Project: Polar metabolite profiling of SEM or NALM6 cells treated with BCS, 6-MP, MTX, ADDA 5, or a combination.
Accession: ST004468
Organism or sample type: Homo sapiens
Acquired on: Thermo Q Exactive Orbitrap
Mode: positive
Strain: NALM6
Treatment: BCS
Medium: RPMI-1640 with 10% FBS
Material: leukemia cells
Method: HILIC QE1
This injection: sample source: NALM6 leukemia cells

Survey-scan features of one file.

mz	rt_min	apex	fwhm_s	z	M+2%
714.641	13.11	3.6e4	25	-	-
229.081	13.11	3.4e4	10	-	-
130.050	13.14	7.6e5	7	-	-
184.073	13.14	7.2e5	8	1	-
258.110	13.14	3.5e5	7	-	-
309.129	13.14	3.1e5	10	-	-
231.097	13.14	1.5e5	7	-	-
132.077	13.14	1.4e5	5	-	-
104.107	13.14	1.4e5	8	-	-
216.086	13.14	1.3e5	7	-	-
249.108	13.14	1.0e5	12	-	-
84.044	13.14	1.0e5	7	-	-
132.065	13.14	7.4e4	10	-	-
203.066	13.14	6.5e4	10	-	-
230.113	13.14	4.9e4	13	-	-
779.702	13.14	4.8e4	7	-	-
173.092	13.14	3.4e4	13	-	-
159.076	13.14	3.2e4	16	-	-
227.102	13.14	3.1e4	20	-	-
100.063	13.17	1.5e5	10	-	-
714.557	13.17	7.3e4	12	-	-
255.097	13.17	4.3e4	41	-	-
360.032	13.19	2.8e5	12	1	-
304.066	13.19	2.3e5	15	1	-
367.134	13.19	9.0e4	15	-	-
276.071	13.19	9.0e4	15	-	-
194.044	13.19	8.2e4	15	-	-
212.055	13.19	5.2e4	15	-	-
665.128	13.22	6.1e4	12	1	-
286.055	13.22	5.5e4	16	-	-
366.040	13.25	1.7e5	15	-	-
124.082	13.25	1.0e5	15	-	-
119.085	13.28	9.2e4	16	-	-
258.060	13.28	4.6e4	21	-	-
100.063	13.30	2.3e5	8	-	-
246.181	13.30	1.1e5	25	1	-
72.068	13.30	9.4e4	5	-	-
98.071	13.33	7.2e5	13	-	-
137.103	13.33	5.6e5	23	-	-
99.079	13.33	4.9e5	12	-	-
130.086	13.33	3.2e5	13	1	-
119.089	13.33	1.5e5	86	-	-
76.039	13.33	9.2e4	15	-	-
154.123	13.33	5.4e4	28	-	-
621.151	13.33	5.1e4	8	-	-
388.022	13.33	4.0e4	18	-	-
125.107	13.33	2.9e4	36	-	-
84.081	13.36	4.4e4	25	-	-
124.091	13.41	2.3e5	21	-	-
111.066	13.41	3.9e4	20	-	-
199.091	13.41	3.3e4	30	-	-
125.084	13.47	2.6e5	23	1	-
124.090	13.47	1.9e5	16	-	-
124.082	13.47	1.7e5	21	-	-
124.124	13.47	4.9e4	12	-	-
191.076	13.47	4.5e4	23	-	-
212.164	13.47	3.2e4	67	-	-
123.091	13.47	3.1e4	18	-	-
118.089	13.47	2.8e4	18	-	-
125.090	13.49	5.8e5	7	1	-
147.076	13.52	2.5e5	7	-	-
258.110	13.52	4.4e4	10	-	-
734.981	13.55	8.6e4	12	-	-
440.943	13.55	7.0e4	12	-	-
120.065	13.58	1.2e5	20	-	-
203.102	13.60	1.6e5	63	-	-
714.557	13.60	4.3e4	10	-	-
163.132	13.60	3.7e4	49	-	-
136.062	13.63	6.8e5	35	-	-
125.084	13.63	2.4e5	10	-	-
366.066	13.63	3.7e4	20	-	-
227.183	13.63	2.9e4	16	-	-
371.021	13.66	3.0e4	12	-	-
158.117	13.69	2.8e4	28	-	-
111.091	13.71	4.0e5	16	-	-
83.060	13.71	3.4e5	35	-	-
102.128	13.71	1.0e5	33	-	-
175.110	13.71	9.4e4	8	-	-
557.993	13.71	4.8e4	21	-	-
157.108	13.71	3.6e4	8	-	-
367.093	13.71	3.2e4	39	-	-
118.122	13.71	3.1e4	25	-	-
485.219	13.71	2.9e4	61	-	-
136.061	13.80	5.9e5	13	-	-
175.129	13.80	7.7e4	15	-	-
70.065	13.80	7.5e4	10	-	-
558.986	13.80	3.7e4	16	-	-
98.071	13.82	7.8e5	16	-	-
197.100	13.82	5.2e5	26	-	-
158.092	13.82	3.4e5	28	-	-
371.212	13.82	3.7e4	18	-	-
235.056	13.82	3.1e4	21	-	-
132.065	13.82	3.0e4	20	-	-
445.176	13.82	2.9e4	21	-	-
425.930	13.82	2.9e4	58	-	-
124.081	13.85	1.7e5	38	-	-
175.056	13.85	3.4e4	16	-	-
88.112	13.88	3.9e4	33	-	-
138.105	13.88	3.8e4	43	-	-
213.074	13.88	3.6e4	25	-	-
259.075	13.88	3.6e4	23	-	-
174.087	13.88	3.1e4	39	-	-
191.113	13.91	4.0e4	36	-	-
175.131	13.91	3.6e4	23	-	-
184.130	13.93	5.7e4	35	-	-
175.181	13.93	4.6e4	36	-	-
198.104	13.93	3.9e4	21	-	-
176.116	13.96	4.1e5	30	1	-
184.124	13.96	2.0e5	26	-	-
219.082	13.96	1.8e5	26	-	-
175.127	13.96	1.7e5	31	-	-
175.111	13.96	1.6e5	33	-	-
130.097	13.96	1.5e5	10	-	-
207.109	13.96	1.2e5	25	-	-
175.125	13.96	1.1e5	23	-	-
177.122	13.96	1.1e5	25	-	-
119.085	13.96	1.1e5	36	-	-
129.138	13.96	9.5e4	10	-	-
112.112	13.96	8.4e4	13	-	-
70.065	13.96	6.4e4	13	-	-
72.081	13.96	6.2e4	35	-	-
179.090	13.96	4.3e4	21	-	-
428.036	13.96	4.0e4	15	-	-
133.079	13.96	3.4e4	35	-	-
96.044	13.96	2.8e4	31	-	-
175.058	13.99	4.1e4	30	-	-
350.157	14.02	2.8e4	48	-	-
167.103	14.04	3.9e4	31	-	-
99.079	14.15	6.9e5	23	-	-
128.953	14.18	1.5e5	25	-	-
136.062	14.21	6.9e5	13	-	-
176.139	14.21	1.8e5	7	-	-
168.069	14.21	2.9e4	61	-	-
124.072	14.23	3.1e4	15	-	-
171.993	14.26	3.5e4	43	-	-
114.066	14.29	2.4e5	49	-	-
149.082	14.29	4.9e4	49	-	-
268.103	14.29	3.2e4	20	-	-
124.091	14.32	2.4e5	20	-	-
124.123	14.32	6.8e4	15	-	-
125.084	14.34	4.6e5	18	-	-
83.060	14.34	4.1e5	21	-	-
124.082	14.34	3.2e5	16	-	-
85.039	14.34	3.0e5	18	-	-
124.090	14.34	1.9e5	33	-	-
119.085	14.34	1.8e5	21	-	-
153.077	14.34	1.4e5	41	-	-
155.092	14.34	1.2e5	48	-	-
196.119	14.34	1.1e5	48	-	-
111.066	14.34	9.4e4	16	-	-
81.045	14.34	8.7e4	15	-	-
178.108	14.34	8.3e4	46	-	-
112.050	14.34	7.3e4	25	-	-
166.108	14.34	4.6e4	20	-	-
103.086	14.34	4.4e4	41	-	-
113.963	14.34	4.4e4	33	-	-
117.066	14.34	3.4e4	23	-	-
84.055	14.34	3.4e4	20	-	-
91.050	14.34	3.1e4	25	-	-
167.092	14.34	3.0e4	20	-	-
84.081	14.34	2.9e4	16	-	-
99.079	14.37	6.4e5	8	1	-
176.139	14.37	2.2e5	12	-	-
117.113	14.37	5.1e4	28	-	-
137.082	14.37	4.9e4	41	-	-
176.081	14.37	4.4e4	138	-	-
166.013	14.37	4.1e4	95	-	-
162.066	14.37	3.4e4	43	-	-
208.060	14.37	3.2e4	48	-	-
189.066	14.37	3.2e4	10	-	-
193.143	14.37	3.2e4	18	-	-
338.156	14.40	4.2e4	46	-	-
190.061	14.40	4.1e4	41	-	-
161.096	14.40	3.7e4	21	-	-
456.231	14.40	3.6e4	13	-	-
445.382	14.40	3.3e4	23	-	-
220.925	14.40	3.1e4	33	-	-
238.167	14.40	2.9e4	25	-	-
197.001	14.43	4.7e4	44	-	-
221.055	14.43	4.6e4	61	-	-
140.070	14.43	4.6e4	82	-	-
173.092	14.43	4.4e4	64	-	-
137.045	14.43	4.3e4	43	-	-
180.029	14.43	4.0e4	98	-	-
135.055	14.43	4.0e4	57	-	-
200.164	14.43	3.6e4	18	-	-
153.091	14.43	3.3e4	51	-	-
202.143	14.43	3.3e4	28	-	-
211.169	14.43	3.3e4	13	-	-
97.076	14.43	3.2e4	26	-	-
174.997	14.43	3.2e4	23	-	-
421.335	14.43	3.1e4	16	-	-
227.066	14.43	3.0e4	57	-	-
368.165	14.43	2.9e4	10	-	-
100.063	14.48	5.7e5	7	-	-
72.068	14.48	1.5e5	7	-	-
190.107	14.51	4.0e4	21	-	-
179.027	14.51	3.0e4	38	-	-
192.138	14.51	2.9e4	18	-	-
127.086	14.51	2.9e4	33	-	-
119.085	14.56	2.1e5	8	1	-
124.094	14.56	1.2e5	8	-	-
110.060	14.56	3.1e4	53	-	-
224.055	14.56	3.1e4	49	-	-
182.044	14.56	2.9e4	38	-	-
126.087	14.56	2.8e4	20	-	-
722.509	14.59	4.3e4	16	-	-
152.082	14.59	3.7e4	61	-	-
268.103	14.59	3.1e4	43	-	-
199.015	14.59	3.0e4	36	-	-
121.076	14.62	4.2e4	85	-	-
254.120	14.62	3.9e4	11	-	-
226.159	14.62	3.7e4	44	-	-
393.947	14.62	3.1e4	8	-	-
282.115	14.62	3.0e4	15	-	-
121.039	14.62	2.8e4	10	-	-
150.066	14.65	2.9e4	49	-	-
124.093	14.67	1.6e5	25	-	-
179.092	14.67	8.7e4	44	-	-
124.050	14.67	7.4e4	31	-	-
126.066	14.67	5.7e4	56	-	-
137.034	14.67	3.5e4	107	-	-
191.045	14.67	3.3e4	34	-	-
125.092	14.67	3.3e4	13	-	-
175.071	14.67	2.9e4	25	-	-
120.055	14.67	2.8e4	28	-	-
125.084	14.70	3.7e5	13	-	-
76.039	14.70	3.3e5	20	-	-
85.076	14.70	1.2e5	15	-	-
170.044	14.70	4.0e4	72	-	-
184.006	14.70	3.0e4	13	-	-
124.083	14.73	2.3e5	20	-	-
195.135	14.73	4.3e4	41	-	-
206.055	14.73	3.7e4	103	-	-
202.108	14.73	3.6e4	48	-	-
124.125	14.75	5.6e4	21	-	-
99.055	14.75	5.1e4	72	-	-
186.039	14.75	3.0e4	46	-	-
176.139	14.78	1.7e5	26	-	-
97.039	14.78	3.5e4	46	-	-
164.034	14.84	3.5e4	56	-	-
409.072	14.86	3.1e5	18	-	-
414.026	14.86	1.0e5	20	-	-
436.009	14.86	5.2e4	18	-	-
168.029	14.86	4.5e4	92	-	-
128.107	14.86	3.8e4	57	-	-
523.997	14.86	3.3e4	21	-	-
113.034	14.86	3.3e4	82	-	-
273.032	14.86	3.3e4	18	-	-
144.102	14.86	3.0e4	48	-	-
439.224	14.89	3.9e4	97	-	-
164.082	14.89	3.3e4	82	-	-
152.107	14.89	3.1e4	33	-	-
132.077	14.92	5.8e4	16	-	-
132.065	14.92	5.1e4	108	-	-
172.096	14.92	3.0e4	43	-	-
444.379	14.97	1.9e5	92	1	-
327.139	14.97	1.4e5	38	-	-
159.076	14.97	9.4e4	41	-	-
118.079	14.97	6.5e4	38	-	-
734.981	14.97	6.4e4	13	-	-
363.010	14.97	5.4e4	89	-	-
249.108	14.97	5.0e4	13	-	-
140.045	14.97	4.2e4	56	-	-
190.034	14.97	4.1e4	44	-	-
338.341	14.97	4.0e4	11	-	-
453.016	14.97	3.7e4	11	-	-
298.127	14.97	3.6e4	25	-	-
123.091	14.97	3.5e4	36	-	-
230.065	14.97	3.5e4	25	-	-
431.384	14.97	3.3e4	26	-	-
155.010	14.97	3.3e4	38	-	-
169.133	14.97	3.2e4	21	-	-
151.021	14.97	3.1e4	26	-	-
143.118	14.97	3.1e4	16	-	-
258.110	15.00	1.1e5	8	-	-
172.060	15.00	3.3e4	18	-	-
377.984	15.00	3.3e4	11	-	-
424.965	15.03	6.3e4	20	-	-
364.023	15.03	3.8e4	115	-	-
302.247	15.03	3.7e4	10	-	-
178.035	15.03	3.4e4	28	-	-
122.060	15.03	2.8e4	36	-	-
153.102	15.06	3.2e4	11	-	-
177.127	15.06	3.0e4	23	-	-
450.930	15.11	5.8e4	21	-	-
315.174	15.11	3.5e4	28	-	-
434.956	15.14	1.2e5	18	-	-
458.933	15.14	3.7e4	10	-	-
430.000	15.16	3.2e5	20	1	-
152.056	15.16	1.1e5	74	-	-
472.911	15.16	6.8e4	25	-	-
368.164	15.16	5.7e4	90	-	-
358.367	15.16	5.3e4	39	-	-
130.086	15.16	4.4e4	130	-	-
206.113	15.16	3.8e4	25	-	-
72.044	15.16	3.8e4	72	-	-
118.082	15.16	3.7e4	29	-	-
242.065	15.16	3.5e4	66	-	-
70.065	15.16	3.3e4	16	-	-
449.337	15.19	9.6e4	34	-	-
428.384	15.19	8.8e4	38	-	-
202.118	15.19	7.1e4	38	-	-
367.093	15.19	5.5e4	93	-	-
230.027	15.19	5.3e4	39	-	-
171.047	15.19	4.1e4	43	-	-
272.185	15.19	4.1e4	61	-	-
523.997	15.19	4.0e4	18	-	-
175.148	15.19	3.9e4	18	-	-
100.039	15.19	3.7e4	107	-	-
259.088	15.19	3.6e4	28	-	-
868.902	15.19	3.4e4	11	-	-
322.031	15.19	2.9e4	71	-	-
456.938	15.22	3.7e5	25	1	-
478.919	15.22	6.7e4	21	-	-
548.228	15.22	3.4e4	18	-	-
710.076	15.25	5.2e4	26	-	-
456.231	15.25	4.7e4	98	-	-
125.038	15.25	3.1e4	21	-	-
160.133	15.27	3.8e4	51	-	-
249.107	15.27	3.1e4	11	-	-
295.211	15.27	3.0e4	10	-	-
438.220	15.30	1.5e5	89	-	-
436.222	15.30	5.4e4	26	-	-
507.260	15.30	4.7e4	18	-	-
462.361	15.30	3.3e4	16	-	-
419.112	15.30	3.1e4	20	-	-
286.248	15.33	8.5e4	18	-	-
709.933	15.33	6.3e4	20	-	-
343.147	15.33	5.2e4	74	-	-
184.133	15.33	4.4e4	21	-	-
118.090	15.33	4.1e4	8	-	-
273.253	15.33	3.5e4	16	-	-
338.341	15.33	3.2e4	18	-	-
174.112	15.33	3.0e4	15	-	-
157.170	15.33	2.9e4	25	-	-
116.045	15.36	7.2e4	48	-	-
374.362	15.36	3.6e4	44	-	-
117.113	15.38	6.4e4	62	-	-
305.141	15.38	5.4e4	102	-	-
215.223	15.38	4.3e4	41	-	-
157.060	15.38	4.0e4	148	-	-
154.990	15.44	5.6e4	15	-	-
88.021	15.46	4.5e4	107	-	-
709.790	15.52	4.5e4	33	-	-
186.039	15.52	3.3e4	39	-	-
182.045	15.52	2.8e4	20	-	-
749.992	15.55	9.0e4	31	1	-
201.123	15.55	3.7e4	36	-	-
170.044	15.55	3.2e4	16	-	-
207.097	15.57	1.7e5	30	-	-
179.045	15.57	4.5e4	154	-	-
110.071	15.57	4.4e4	26	-	-
183.040	15.57	3.5e4	120	-	-
118.090	15.57	3.2e4	7	-	-
189.087	15.60	7.7e4	36	-	-
96.044	15.60	4.4e4	162	-	-
174.997	15.60	3.1e4	20	-	-
503.230	15.63	6.6e4	31	-	-
163.079	15.63	4.2e4	34	-	-
315.174	15.63	4.1e4	20	-	-
178.061	15.63	3.5e4	98	-	-
244.154	15.63	3.3e4	21	-	-
302.244	15.66	8.1e4	89	-	-
412.389	15.66	7.1e4	90	-	-
525.280	15.66	4.0e4	89	-	-
254.175	15.66	3.8e4	20	-	-
507.259	15.66	3.7e4	31	-	-
301.089	15.66	3.2e4	16	-	-
169.133	15.66	3.2e4	30	-	-
132.076	15.66	2.9e4	15	-	-
448.232	15.66	2.9e4	10	-	-
266.172	15.66	2.9e4	20	-	-
182.009	15.68	3.8e4	39	-	-
325.143	15.68	3.5e4	49	-	-
227.066	15.68	3.0e4	21	-	-
180.109	15.74	4.5e4	51	-	-
322.992	15.74	4.4e4	116	-	-
130.097	15.74	3.7e4	49	-	-
194.045	15.74	3.6e4	41	-	-
180.102	15.74	3.5e4	11	-	-
199.169	15.74	3.4e4	25	-	-
485.219	15.74	3.1e4	21	-	-
800.996	15.77	1.3e5	25	1	-
189.196	15.77	4.3e4	105	-	-
322.910	15.77	4.1e4	30	-	-
196.133	15.77	3.8e4	97	-	-
201.123	15.77	3.5e4	11	-	-
175.148	15.77	3.1e4	16	-	-
162.066	15.77	3.0e4	18	-	-
118.122	15.77	2.9e4	34	-	-
125.038	15.79	3.7e4	54	-	-
399.250	15.79	3.0e4	21	-	-
257.967	15.82	4.4e4	39	-	-
143.045	15.82	4.1e4	128	-	-
152.082	15.82	3.7e4	52	-	-
221.055	15.82	3.6e4	118	-	-
202.017	15.82	3.1e4	16	-	-
208.045	15.82	3.1e4	41	-	-
175.180	15.82	2.9e4	10	-	-
